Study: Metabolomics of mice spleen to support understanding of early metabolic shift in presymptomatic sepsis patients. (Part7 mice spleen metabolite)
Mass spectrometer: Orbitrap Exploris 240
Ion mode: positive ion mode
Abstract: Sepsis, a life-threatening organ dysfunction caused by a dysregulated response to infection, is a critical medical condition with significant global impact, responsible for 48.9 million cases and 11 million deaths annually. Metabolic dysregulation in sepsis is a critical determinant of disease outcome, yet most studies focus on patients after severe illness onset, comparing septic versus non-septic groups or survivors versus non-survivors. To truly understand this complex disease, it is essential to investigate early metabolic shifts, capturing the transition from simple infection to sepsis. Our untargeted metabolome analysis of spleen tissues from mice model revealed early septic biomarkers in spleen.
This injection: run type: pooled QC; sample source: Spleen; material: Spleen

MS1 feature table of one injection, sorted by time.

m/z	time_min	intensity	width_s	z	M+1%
387.296	6.22	5.4e5	3	-	-
704.823	6.22	5.0e5	3	2	70
603.782	6.22	4.3e5	3	-	-
596.773	6.22	3.6e5	3	-	-
613.584	6.22	3.4e5	3	-	-
817.442	6.22	3.2e5	5	3	155
720.790	6.22	3.2e5	3	-	-
304.186	6.23	9.7e5	4	-	-
308.197	6.23	9.1e5	3	-	-
389.240	6.23	6.1e5	3	-	-
326.169	6.23	5.0e5	4	-	-
669.303	6.23	3.3e5	3	-	-
398.239	6.23	3.2e5	3	-	-
663.612	6.23	3.2e5	3	-	-
763.415	6.25	1.7e6	3	-	-
572.813	6.25	1.2e6	3	-	-
763.749	6.25	1.1e6	3	-	-
507.724	6.25	1.0e6	3	2	54
572.563	6.25	8.1e5	3	-	-
278.197	6.25	7.2e5	3	-	-
764.083	6.25	6.5e5	3	-	-
250.681	6.25	5.7e5	3	-	-
792.404	6.25	5.2e5	3	-	-
725.663	6.25	4.7e5	3	-	-
562.291	6.25	4.5e5	3	-	-
340.151	6.25	4.4e5	3	-	-
722.158	6.25	4.1e5	3	-	-
523.692	6.25	4.0e5	3	-	-
647.731	6.25	3.8e5	3	-	-
346.137	6.25	3.2e5	6	-	-
867.099	6.25	3.1e5	3	-	-
573.315	6.25	2.8e5	4	-	-
263.142	6.26	2.5e6	2	-	-
553.823	6.26	2.3e6	3	-	-
553.572	6.26	2.2e6	3	2	53
261.127	6.26	2.1e6	3	-	-
500.356	6.26	1.6e6	3	-	-
485.772	6.26	1.3e6	3	2	46
314.207	6.26	1.1e6	3	-	-
625.787	6.26	1.1e6	3	2	58
332.218	6.26	9.5e5	3	-	-
641.756	6.26	8.4e5	3	-	-
650.362	6.26	7.4e5	3	-	-
391.197	6.26	7.4e5	3	-	-
554.324	6.26	7.0e5	3	-	-
607.078	6.26	6.0e5	3	-	-
606.827	6.26	5.9e5	3	2	94
866.897	6.26	4.4e5	3	-	-
722.411	6.26	3.7e5	3	-	-
492.779	6.27	2.8e6	3	2	51
523.293	6.27	1.1e6	3	2	49
343.198	6.27	8.2e5	4	-	-
239.137	6.27	7.6e5	3	-	-
185.128	6.27	7.3e5	3	-	-
460.313	6.27	7.1e5	3	-	-
494.797	6.27	7.0e5	3	-	-
525.555	6.27	6.9e5	3	-	-
525.305	6.27	4.5e5	3	2	73
593.337	6.27	4.5e5	3	-	-
541.804	6.27	4.5e5	3	2	51
371.229	6.27	4.1e5	3	-	-
416.756	6.27	3.8e5	3	-	-
365.180	6.27	3.4e5	3	-	-
372.187	6.27	3.1e5	3	-	-
718.378	6.27	3.1e5	3	-	-
762.092	6.28	2.3e6	2	3	116
484.259	6.28	1.9e6	2	1	41
484.760	6.28	1.9e6	3	2	41
408.685	6.28	1.4e6	3	-	-
761.438	6.28	1.2e6	3	3	117
470.782	6.28	1.2e6	3	2	40
538.962	6.28	1.1e6	3	3	94
804.443	6.28	8.6e5	3	2	85
297.144	6.28	8.0e5	3	-	-
729.081	6.28	7.6e5	3	3	112
566.076	6.28	7.5e5	3	-	-
565.825	6.28	6.8e5	3	2	80
527.282	6.28	6.6e5	3	-	-
704.742	6.28	6.3e5	3	3	94
632.581	6.28	5.9e5	2	-	-
754.097	6.28	5.6e5	3	3	116
447.229	6.28	5.0e5	3	-	-
808.441	6.28	4.7e5	3	1	59
730.083	6.28	3.8e5	3	-	-
401.239	6.28	3.5e5	3	-	-
643.300	6.29	2.1e6	3	2	82
555.314	6.29	1.6e6	3	1	23
246.170	6.29	1.3e6	3	-	-
70.257	6.29	1.2e6	3	-	-
568.568	6.29	1.0e6	2	-	-
642.104	6.29	8.9e5	3	-	-
498.293	6.29	8.2e5	3	-	-
659.269	6.29	7.5e5	3	-	-
397.244	6.29	7.2e5	5	-	-
303.095	6.29	7.2e5	3	-	-
520.252	6.29	6.3e5	3	3	89
779.873	6.29	5.7e5	3	-	-
438.714	6.29	5.7e5	3	-	-
423.260	6.29	5.1e5	4	-	-
843.107	6.29	5.0e5	3	-	-
515.355	6.29	4.8e5	4	-	-
842.438	6.29	4.7e5	3	-	-
607.307	6.29	4.6e5	3	-	-
855.471	6.29	4.5e5	3	-	-
428.754	6.29	4.5e5	3	-	-
714.432	6.29	3.0e5	5	-	-
574.318	6.29	3.0e5	6	-	-
275.160	6.30	3.0e6	3	1	11
507.911	6.30	1.6e6	3	3	67
527.355	6.30	1.1e6	3	-	-
561.320	6.30	9.0e5	3	2	60
518.557	6.30	7.8e5	3	-	-
315.132	6.30	7.1e5	2	-	-
744.355	6.30	6.6e5	3	-	-
463.774	6.30	6.4e5	3	-	-
83.431	6.30	5.8e5	3	-	-
327.724	6.30	4.5e5	3	-	-
761.365	6.31	1.9e6	3	2	79
777.332	6.31	1.0e6	3	2	68
403.713	6.31	8.1e5	3	2	47
430.302	6.31	6.9e5	3	-	-
520.964	6.31	6.3e5	2	-	-
346.713	6.31	5.9e5	3	-	-
786.435	6.31	3.6e5	5	3	196
532.371	6.32	2.0e6	3	-	-
213.160	6.32	2.0e6	3	-	-
658.689	6.32	1.5e6	3	3	122
324.190	6.32	1.4e6	7	-	-
132.102	6.32	1.4e6	3	-	-
441.788	6.32	1.1e6	3	2	47
331.095	6.32	1.0e6	3	-	-
185.165	6.32	9.2e5	3	-	-
538.324	6.32	7.8e5	3	-	-
269.126	6.32	6.8e5	3	-	-
743.457	6.32	5.1e5	3	3	169
227.175	6.32	4.4e5	5	-	-
535.321	6.32	4.2e5	3	2	63
579.314	6.32	3.6e5	3	-	-
428.203	6.32	3.3e5	3	-	-
70.065	6.32	3.1e5	6	-	-
456.318	6.32	3.1e5	4	-	-
700.839	6.33	2.5e6	3	2	87
295.165	6.33	2.4e6	3	-	-
330.142	6.33	1.8e6	3	-	-
447.318	6.33	1.8e6	3	-	-
381.729	6.33	1.7e6	3	-	-
492.298	6.33	1.5e6	3	2	49
496.276	6.33	1.4e6	3	3	77
552.337	6.33	1.2e6	3	-	-
664.858	6.33	1.0e6	3	2	114
232.168	6.33	9.9e5	3	-	-
886.477	6.33	9.4e5	2	-	-
73.291	6.33	7.6e5	3	-	-
187.108	6.33	7.5e5	5	-	-
467.225	6.33	6.8e5	3	-	-
766.110	6.33	6.7e5	3	3	157
390.212	6.33	6.5e5	3	-	-
575.085	6.33	6.1e5	3	-	-
73.319	6.33	5.5e5	3	-	-
338.148	6.33	5.0e5	5	-	-
525.329	6.33	4.1e5	3	-	-
402.200	6.33	4.1e5	3	-	-
548.269	6.33	3.8e5	3	-	-
211.144	6.33	3.5e5	4	-	-
598.318	6.33	3.3e5	6	-	-
896.786	6.33	3.0e5	3	-	-
203.081	6.33	3.0e5	5	-	-
467.286	6.35	2.4e6	3	-	-
443.883	6.35	2.1e6	3	3	72
452.730	6.35	1.7e6	3	2	54
729.350	6.35	1.6e6	3	2	74
781.770	6.35	1.6e6	3	3	114
665.320	6.35	1.5e6	3	2	78
269.095	6.35	1.5e6	3	-	-
527.892	6.35	1.4e6	3	-	-
665.109	6.35	1.4e6	3	2	55
353.722	6.35	1.2e6	3	-	-
486.569	6.35	1.2e6	3	3	73
836.416	6.35	1.2e6	3	2	83
673.093	6.35	1.0e6	3	-	-
527.692	6.35	9.9e5	3	-	-
908.979	6.35	9.1e5	3	-	-
672.842	6.35	8.5e5	3	2	64
909.228	6.35	8.1e5	3	-	-
528.093	6.35	7.2e5	3	-	-
316.223	6.35	7.1e5	3	-	-
691.044	6.35	6.6e5	3	-	-
586.830	6.35	5.7e5	3	-	-
528.293	6.35	5.3e5	3	-	-
475.277	6.35	5.0e5	3	-	-
432.282	6.35	4.5e5	3	-	-
599.376	6.35	4.4e5	5	-	-
727.586	6.35	4.3e5	3	-	-
574.835	6.35	3.7e5	3	-	-
727.385	6.35	3.3e5	3	-	-
557.946	6.36	2.6e6	3	3	93
397.261	6.36	2.4e6	3	2	49
681.121	6.36	2.4e6	3	2	127
130.159	6.36	2.3e6	3	-	-
574.641	6.36	2.2e6	3	3	100
292.129	6.36	2.0e6	3	-	-
259.105	6.36	1.4e6	3	-	-
481.751	6.36	1.2e6	3	-	-
199.144	6.36	9.2e5	3	-	-
907.826	6.36	9.1e5	3	3	120
417.217	6.36	4.7e5	5	-	-
861.458	6.36	4.5e5	3	-	-
330.202	6.36	4.3e5	4	-	-
385.245	6.36	4.1e5	3	-	-
172.133	6.36	2.9e5	3	-	-
545.296	6.36	2.8e5	4	-	-
183.102	6.36	2.8e5	5	-	-
517.269	6.37	2.8e6	3	2	58
662.867	6.37	2.4e6	3	2	126
546.267	6.37	1.8e6	3	2	71
693.831	6.37	1.7e6	3	2	73
327.201	6.37	1.5e6	3	-	-
462.890	6.37	1.1e6	3	3	79
699.131	6.37	1.1e6	2	-	-
699.382	6.37	9.8e5	3	-	-
839.120	6.37	8.0e5	3	3	108
393.213	6.37	7.7e5	4	1	20
843.792	6.37	7.0e5	3	3	106
407.767	6.37	6.4e5	3	-	-
698.881	6.37	5.6e5	3	-	-
633.347	6.37	5.5e5	3	-	-
883.487	6.37	5.1e5	3	3	159
629.592	6.37	5.0e5	2	-	-
530.695	6.37	4.6e5	3	-	-
633.597	6.37	4.1e5	3	-	-
564.797	6.37	4.0e5	3	-	-
419.225	6.37	3.5e5	5	-	-
686.871	6.37	3.0e5	6	2	124
414.872	6.38	2.6e6	3	3	62
621.805	6.38	2.1e6	3	2	65
319.140	6.38	2.0e6	3	-	-
287.137	6.38	1.0e6	3	-	-
627.833	6.38	9.3e5	3	2	64
451.212	6.38	3.7e5	3	-	-
582.775	6.39	2.6e6	3	2	52
433.879	6.39	1.8e6	3	3	74
333.156	6.39	1.7e6	3	-	-
188.152	6.39	1.5e6	3	-	-
483.293	6.39	1.4e6	3	-	-
723.732	6.39	1.2e6	3	3	118
272.186	6.39	1.1e6	3	-	-
404.193	6.39	9.4e5	3	-	-
684.876	6.39	9.0e5	3	-	-
384.549	6.39	8.9e5	3	3	80
262.119	6.39	8.1e5	3	-	-
235.111	6.39	6.6e5	2	-	-
495.769	6.39	6.5e5	3	-	-
400.255	6.39	6.1e5	3	-	-
728.467	6.39	6.1e5	3	-	-
253.164	6.39	5.3e5	3	-	-
684.625	6.39	5.2e5	3	2	122
748.461	6.39	4.1e5	2	-	-
685.377	6.39	3.3e5	3	-	-
681.837	6.39	3.1e5	3	-	-
373.245	6.39	3.0e5	5	-	-
757.381	6.40	2.5e6	3	2	83
601.570	6.40	8.1e5	2	-	-
736.713	6.40	7.0e5	3	3	100
332.218	6.40	6.6e5	7	-	-
811.450	6.40	6.3e5	3	-	-
601.318	6.40	5.6e5	3	2	84
760.401	6.40	3.0e5	3	3	161
547.257	6.41	3.0e6	3	2	67
163.075	6.41	2.9e6	3	-	-
202.084	6.41	1.8e6	3	-	-
576.913	6.41	1.5e6	3	-	-
439.266	6.41	1.4e6	3	-	-
960.515	6.41	1.4e6	3	3	181
577.113	6.41	1.3e6	3	-	-
121.065	6.41	1.1e6	2	-	-
726.384	6.41	1.1e6	3	2	50
583.685	6.41	9.3e5	3	3	71
576.712	6.41	9.0e5	3	-	-
726.133	6.41	8.3e5	3	2	108
471.301	6.41	7.9e5	3	-	-
801.424	6.41	6.0e5	3	3	94
458.309	6.41	5.8e5	3	-	-
756.082	6.41	5.5e5	3	3	161
722.862	6.41	3.9e5	3	-	-
354.200	6.41	3.7e5	5	-	-
612.338	6.41	3.7e5	5	-	-
775.360	6.41	3.5e5	4	-	-
346.233	6.41	3.2e5	3	-	-
734.869	6.41	2.9e5	3	-	-
692.361	6.42	2.0e6	3	1	36
301.119	6.42	2.0e6	3	-	-
149.074	6.42	2.0e6	3	-	-
413.761	6.42	1.4e6	3	2	39
261.127	6.42	1.3e6	5	1	15
279.137	6.42	1.2e6	3	-	-
581.791	6.42	6.6e5	3	-	-
501.284	6.42	3.3e5	3	-	-
371.229	6.43	2.0e6	3	-	-
306.145	6.43	1.9e6	3	1	17
412.259	6.43	1.4e6	2	3	65
402.233	6.43	8.9e5	3	-	-
393.211	6.43	7.3e5	5	-	-
366.202	6.43	6.7e5	6	-	-
326.207	6.43	5.5e5	3	-	-
566.317	6.43	4.4e5	3	-	-
388.184	6.43	3.5e5	4	-	-
390.740	6.44	1.3e6	3	-	-
672.010	6.44	1.2e6	3	3	102
594.021	6.44	7.7e5	3	3	116
347.171	6.44	6.1e5	2	-	-
635.833	6.44	5.3e5	3	-	-
661.861	6.44	3.3e5	3	-	-
632.814	6.44	2.9e5	3	-	-
794.905	6.46	3.0e6	3	1	52
530.273	6.46	2.6e6	3	3	111
202.078	6.46	2.5e6	5	-	-
876.955	6.46	2.2e6	3	2	94
877.204	6.46	1.8e6	3	-	-
317.147	6.46	1.5e6	3	-	-
742.648	6.46	1.1e6	3	2	55
742.394	6.46	9.7e5	3	2	129
717.838	6.46	9.4e5	3	2	76
876.704	6.46	9.3e5	3	-	-
763.397	6.46	9.3e5	3	-	-
877.706	6.46	9.2e5	3	-	-
514.731	6.46	7.4e5	3	-	-
705.390	6.46	7.3e5	3	3	101
203.086	6.46	6.9e5	7	-	-
537.600	6.46	6.5e5	3	3	56
85.383	6.46	6.3e5	3	-	-
805.896	6.46	5.9e5	3	2	62
965.857	6.46	5.8e5	2	-	-
579.916	6.46	4.8e5	2	-	-
768.374	6.46	4.3e5	5	-	-
647.368	6.46	3.4e5	6	-	-
81.070	6.46	3.3e5	3	-	-
498.283	6.46	3.3e5	4	-	-
647.115	6.46	2.8e5	3	-	-
234.134	6.47	2.4e6	3	-	-
724.393	6.47	2.3e6	3	2	49
596.834	6.47	2.2e6	3	2	46
596.584	6.47	1.7e6	3	2	73
724.143	6.47	1.7e6	3	2	133
644.340	6.47	1.3e6	3	2	81
421.256	6.47	1.2e6	2	-	-
334.140	6.47	9.2e5	2	-	-
491.240	6.47	7.0e5	3	-	-
642.665	6.47	5.9e5	3	3	112
85.326	6.47	5.3e5	3	-	-
583.377	6.47	5.2e5	5	2	65
652.854	6.48	1.3e6	3	2	82
583.835	6.48	1.0e6	2	-	-
316.223	6.48	9.5e5	3	-	-
778.111	6.48	6.0e5	2	-	-
600.823	6.48	5.5e5	3	-	-
324.156	6.48	5.3e5	3	-	-
467.562	6.48	5.1e5	3	-	-
726.124	6.48	5.1e5	3	-	-
583.585	6.48	5.1e5	3	2	81
267.168	6.48	4.7e5	3	-	-
71.036	6.48	4.3e5	3	-	-
778.443	6.48	4.1e5	2	-	-
736.856	6.48	3.9e5	3	-	-
440.250	6.48	3.2e5	3	-	-
429.234	6.48	3.1e5	3	-	-
968.166	6.48	2.8e5	3	3	106
573.817	6.49	2.7e6	3	2	60
314.090	6.49	2.3e6	3	-	-
567.290	6.49	1.6e6	3	3	88
159.092	6.49	1.5e6	3	-	-
818.788	6.49	1.3e6	3	3	130
595.997	6.49	9.0e5	3	-	-
117.070	6.49	7.1e5	4	-	-
170.060	6.49	5.5e5	2	-	-
610.310	6.49	5.4e5	3	-	-
850.432	6.49	4.8e5	3	2	79
346.137	6.49	4.5e5	3	-	-
249.127	6.49	3.7e5	4	-	-
504.795	6.49	3.4e5	3	-	-
538.269	6.50	1.4e6	3	-	-
356.161	6.50	1.0e6	3	-	-
185.128	6.50	9.0e5	3	-	-
732.368	6.50	7.0e5	3	-	-
768.903	6.50	5.6e5	3	2	89
769.153	6.50	5.1e5	3	-	-
849.144	6.50	4.6e5	3	-	-
671.735	6.50	4.0e5	3	-	-
585.830	6.50	4.0e5	3	-	-
768.651	6.50	3.0e5	3	-	-
458.309	6.51	2.3e6	3	1	23
569.377	6.51	1.6e6	3	1	34
373.281	6.51	1.5e6	3	-	-
748.134	6.51	1.3e6	3	2	81
776.102	6.51	1.1e6	2	3	122
747.884	6.51	9.6e5	3	2	123
559.672	6.51	7.6e5	3	3	82
600.337	6.51	7.6e5	3	3	68
792.899	6.51	7.2e5	3	2	104
316.127	6.51	6.5e5	3	-	-
421.212	6.51	5.8e5	3	-	-
